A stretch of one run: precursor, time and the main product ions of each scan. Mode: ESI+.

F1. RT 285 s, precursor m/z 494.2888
494.287 100
476.277 7
470.881 7
392.220 42
381.451 23
381.409 11
378.206 10
323.185 13
177.088 33
121.065 7

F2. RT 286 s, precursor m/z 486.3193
486.319 40
468.313 5
381.444 9
381.400 11
356.183 100

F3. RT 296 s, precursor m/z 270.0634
265.057 67
247.047 100
189.005 10
177.006 10
174.990 23
173.010 17
161.010 11
158.995 46
131.000 25
116.984 50

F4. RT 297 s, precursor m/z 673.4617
381.428 7
359.216 100
341.206 26
217.081 23
188.078 9
145.023 14
116.992 6
103.985 29
77.969 11
62.982 34

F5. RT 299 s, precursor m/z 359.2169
359.217 9
341.206 30
299.199 11
229.081 100
217.081 15
92.008 8
62.983 72

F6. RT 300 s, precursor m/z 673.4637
381.451 5
381.405 5
359.217 87
341.206 29
229.081 100
217.081 25
62.983 76

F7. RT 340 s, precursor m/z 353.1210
204.088 32
172.116 100
148.025 12
116.053 89
89.042 8
88.022 26
59.991 16
57.071 38
55.055 4

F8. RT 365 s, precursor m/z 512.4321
327.202 38
177.112 7
137.096 5
133.086 39
93.071 4
89.060 100
79.055 5
71.086 4
57.071 5

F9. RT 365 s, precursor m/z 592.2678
592.268 100
577.245 3
533.255 30
532.244 4
519.240 5
517.225 3
461.234 7
460.225 14
459.218 41
433.240 3

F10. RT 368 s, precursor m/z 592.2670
592.266 100
533.249 24
519.239 8
461.229 4
460.223 12
459.217 42
338.343 2
305.358 2
224.089 2
62.935 2

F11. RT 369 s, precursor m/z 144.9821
121.966 100
103.956 5
100.112 20
62.930 18

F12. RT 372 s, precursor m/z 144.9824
121.967 100
103.956 5
100.113 21
62.930 18

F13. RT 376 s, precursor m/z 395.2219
349.189 82
331.179 99
313.169 38
189.006 100
177.006 52
174.991 91
173.011 54
145.017 38
116.985 35
116.973 66

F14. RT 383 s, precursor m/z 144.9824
121.967 100
103.956 4
100.113 25
100.076 4
62.930 18

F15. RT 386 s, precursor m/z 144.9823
121.966 100
103.956 5
100.113 22
100.076 4
62.930 18

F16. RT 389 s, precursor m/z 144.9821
121.966 100
100.112 21
100.076 4
62.930 18

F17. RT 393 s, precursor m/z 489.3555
489.355 100
471.340 9
443.312 6
402.310 4
387.285 4
381.429 10
381.389 3
381.320 4
347.254 12
305.871 3

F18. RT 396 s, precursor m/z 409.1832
204.088 19
172.116 100
116.053 55
89.043 4
59.991 15
57.071 40
55.055 5

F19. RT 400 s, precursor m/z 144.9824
121.966 100
100.112 14
62.930 19

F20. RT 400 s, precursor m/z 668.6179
668.615 76
381.414 11
381.369 6
311.293 100
283.262 89
57.071 10

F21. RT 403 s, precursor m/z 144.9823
121.967 100
100.113 13
62.930 17

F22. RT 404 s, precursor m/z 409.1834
381.442 9
204.087 13
172.115 100
116.053 73
59.991 15
57.071 49

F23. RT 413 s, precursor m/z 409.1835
398.005 4
381.435 14
381.393 10
204.087 9
172.115 100
116.053 58
59.991 20
57.071 46
55.055 5

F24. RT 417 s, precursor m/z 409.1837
381.426 17
381.383 13
204.088 17
172.115 100
129.973 5
116.053 81
89.043 7
59.991 18
57.071 49
55.055 5

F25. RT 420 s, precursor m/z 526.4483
526.442 34
463.378 10
381.448 13
381.405 19
327.202 64
277.181 30
177.112 9
137.060 10
133.086 36
89.061 100

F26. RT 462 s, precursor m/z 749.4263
749.424 67
731.415 45
699.390 19
671.396 100
517.174 5
515.244 6
485.231 6
473.235 36
421.201 5
341.325 5

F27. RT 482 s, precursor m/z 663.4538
663.452 50
607.390 43
551.326 29
495.265 100
439.202 59
383.139 57
381.407 8
327.077 66
251.046 5
57.071 27

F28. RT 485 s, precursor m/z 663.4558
663.455 63
607.392 50
551.331 32
495.267 100
439.205 55
383.142 42
381.449 6
327.079 47
251.047 4
57.071 17

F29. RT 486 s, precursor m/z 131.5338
116.972 6
115.965 15
106.015 4
97.010 61
88.005 100
78.999 5

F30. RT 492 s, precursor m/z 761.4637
761.462 100
701.442 24
578.444 2
533.253 13
487.253 2
461.233 8
460.224 12
433.239 4
363.071 2
86.035 2

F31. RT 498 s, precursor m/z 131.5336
116.972 4
115.964 14
97.010 53
91.030 14
88.005 100
79.000 5

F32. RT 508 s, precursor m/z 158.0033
125.003 100
111.969 5
106.992 45
97.008 31
78.998 16

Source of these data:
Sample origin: Limonia acidissima
Mass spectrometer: Q Exactive
Study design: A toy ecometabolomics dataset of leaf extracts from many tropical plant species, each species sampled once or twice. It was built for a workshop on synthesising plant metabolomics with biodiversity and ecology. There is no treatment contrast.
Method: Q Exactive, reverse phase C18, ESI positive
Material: leaves
Extract: ethyl acetate (100%)
Data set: sdiv ecometabolomics toydataset
Tags: ecometabolomics
Repository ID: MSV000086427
